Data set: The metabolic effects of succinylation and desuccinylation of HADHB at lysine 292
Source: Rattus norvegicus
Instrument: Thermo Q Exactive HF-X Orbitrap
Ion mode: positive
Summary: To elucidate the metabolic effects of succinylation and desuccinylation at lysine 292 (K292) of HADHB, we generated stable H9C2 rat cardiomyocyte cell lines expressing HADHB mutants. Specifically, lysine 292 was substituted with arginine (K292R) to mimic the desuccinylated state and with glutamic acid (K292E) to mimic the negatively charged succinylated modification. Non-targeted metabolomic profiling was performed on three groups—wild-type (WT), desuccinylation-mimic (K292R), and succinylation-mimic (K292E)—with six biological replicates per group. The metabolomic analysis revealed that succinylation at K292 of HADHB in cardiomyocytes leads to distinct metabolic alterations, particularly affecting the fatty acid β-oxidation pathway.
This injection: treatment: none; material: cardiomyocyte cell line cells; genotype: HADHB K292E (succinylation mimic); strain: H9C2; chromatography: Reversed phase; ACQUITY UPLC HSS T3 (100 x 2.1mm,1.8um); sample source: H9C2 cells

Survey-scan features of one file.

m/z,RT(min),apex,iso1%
363.3093,7.41,2.1e7,22
385.2936,7.41,1.9e7,23
407.3380,7.41,1.7e7,20
489.3181,7.41,1.7e7,25
445.2905,7.43,1.2e7,26
658.5099,7.55,2.5e7,35
702.5326,7.55,1.5e7,35
614.4814,7.57,4.8e7,34
619.4409,7.57,2.1e7,38
570.4596,7.58,7.8e7,33
591.3858,7.58,1.3e7,34
526.4306,7.59,8.7e7,29
575.4135,7.59,4.2e7,33
547.3592,7.59,1.4e7,30
531.3859,7.60,6.4e7,28
487.3606,7.64,3.8e7,27
482.4035,7.64,2.6e7,28
473.3428,7.65,1.4e7,25
468.3904,7.67,1.8e7,26
424.3620,7.67,1.5e7,23
429.3178,7.67,1.2e7,24
760.5796,7.78,1.4e7,43
716.5510,7.79,1.6e7,39
672.5249,7.81,2.9e7,40
628.5009,7.82,4.9e7,35
633.4523,7.82,3.0e7,35
677.4765,7.82,1.2e7,44
584.4762,7.83,7.1e7,34
605.4012,7.84,1.3e7,31
589.4298,7.87,6.1e7,33
540.4485,7.87,2.5e7,32
531.3859,7.88,1.6e7,28
545.4054,7.89,7.5e7,34
501.3771,7.93,4.0e7,29
496.4189,7.95,1.4e7,30
730.5703,8.08,2.0e7,45
735.5227,8.08,1.4e7,39
686.5390,8.10,3.5e7,41
691.4992,8.11,2.6e7,40
642.5165,8.12,4.4e7,34
647.4668,8.13,5.7e7,38
663.4439,8.13,1.1e7,35
603.4470,8.19,2.0e7,34
559.4185,8.28,1.2e7,33
749.5330,8.44,1.3e7,44
744.5796,8.46,1.2e7,44
705.5102,8.48,2.9e7,39
700.5574,8.48,2.5e7,40
656.5276,8.57,2.9e7,38
124.0869,8.58,1.5e7,7
612.5070,8.59,1.9e7,39
661.4853,8.61,3.4e7,37
617.4595,8.66,6.9e7,32
104.9929,8.75,3.1e8,-
782.5716,8.75,1.5e8,52
105.0426,8.75,1.3e8,-
118.0866,8.75,1.2e8,-
808.5845,8.75,9.3e7,48
140.0679,8.75,7.5e7,-
754.5317,8.75,5.9e7,46
786.5948,8.75,5.6e7,50
810.6005,8.75,5.2e7,42
120.1019,8.75,5.0e7,-
780.5528,8.75,4.7e7,-
756.5528,8.75,3.9e7,-
772.5247,8.75,3.0e7,-
804.5513,8.75,2.9e7,-
734.5701,8.75,2.8e7,41
806.5646,8.75,2.6e7,81
661.4849,8.75,2.1e7,36
766.5705,8.75,1.5e7,40
749.5308,8.75,1.5e7,-
785.5896,8.75,1.4e7,-
834.5935,8.75,1.3e7,47
79.9902,8.75,1.3e7,-
144.9824,8.75,1.3e7,-
796.5941,8.75,1.1e7,-
199.0013,8.76,2.3e8,-
200.9961,8.76,8.5e7,-
703.5730,8.76,8.1e7,42
732.5538,8.76,4.2e7,45
758.5675,8.76,3.6e7,39
413.2661,8.76,3.4e7,-
357.2603,8.76,2.8e7,18
222.0055,8.76,2.0e7,-
313.2350,8.76,1.5e7,-
237.9780,8.76,1.4e7,-
748.5228,8.76,1.2e7,-
730.5342,8.76,1.2e7,31
111.0203,8.77,8.6e8,-
102.0340,8.77,5.0e8,-
112.0183,8.77,3.2e8,-
111.5188,8.77,2.2e8,12
131.5338,8.77,2.1e8,1
181.0280,8.77,1.8e8,5
94.0458,8.77,1.3e8,-
122.5470,8.77,1.2e8,-
760.5797,8.77,1.1e8,47
109.5218,8.77,1.0e8,-
132.5314,8.77,8.3e7,-
89.5070,8.77,8.2e7,-
81.5212,8.77,7.5e7,-
139.0177,8.77,5.8e7,6
90.5075,8.77,5.2e7,-
102.5359,8.77,4.9e7,-
113.0171,8.77,4.9e7,-
199.9987,8.77,4.5e7,-
90.5261,8.77,3.8e7,-
196.0040,8.77,2.9e7,-
786.6056,8.77,2.8e7,-
761.5932,8.77,2.8e7,63
222.0553,8.77,2.8e7,-
91.0064,8.77,2.6e7,-
140.0018,8.77,2.3e7,-
95.0444,8.77,2.1e7,-
724.5240,8.77,2.0e7,-
132.0353,8.77,2.0e7,-
89.0087,8.77,1.8e7,-
82.5377,8.77,1.7e7,-
94.5466,8.77,1.7e7,-
123.0488,8.77,1.6e7,-
97.9919,8.77,1.6e7,-
391.2851,8.77,1.5e7,35
100.0116,8.77,1.4e7,-
130.5331,8.77,1.4e7,-
153.9931,8.77,1.3e7,-
99.5126,8.77,1.3e7,-
118.0473,8.77,1.2e7,-
403.3605,8.78,8.1e7,25
139.9879,8.78,6.1e7,-
156.9902,8.78,4.6e7,-
750.5467,8.78,2.9e7,43
141.9835,8.78,2.1e7,-
158.9861,8.78,1.7e7,-
91.5051,8.78,1.7e7,-
524.3679,8.78,1.7e7,30
120.0257,8.78,1.6e7,10
114.0169,8.78,1.5e7,-
399.7663,8.78,1.2e7,63
98.0138,8.78,1.1e7,-
151.0052,8.85,1.7e7,13
89.5070,8.95,9.3e7,-
83.0610,8.97,1.4e8,-
89.5071,8.98,9.5e7,-
187.0455,9.00,2.1e7,-
110.0206,9.04,7.6e8,-
89.5070,9.05,1.1e8,-
110.5219,9.05,6.6e7,-
109.0228,9.05,5.0e7,-
154.9899,9.07,2.1e8,5
196.0172,9.07,2.6e7,9
152.9949,9.07,1.4e7,-
126.0334,9.10,1.3e7,-
234.9570,9.11,2.2e7,-
98.5126,9.12,1.0e8,-
89.5070,9.61,3.0e7,-
89.5070,9.71,2.6e7,-
83.0610,9.79,7.1e7,-
84.0812,9.79,1.2e7,-
88.0763,9.95,2.1e7,-
84.0812,9.96,1.4e7,-
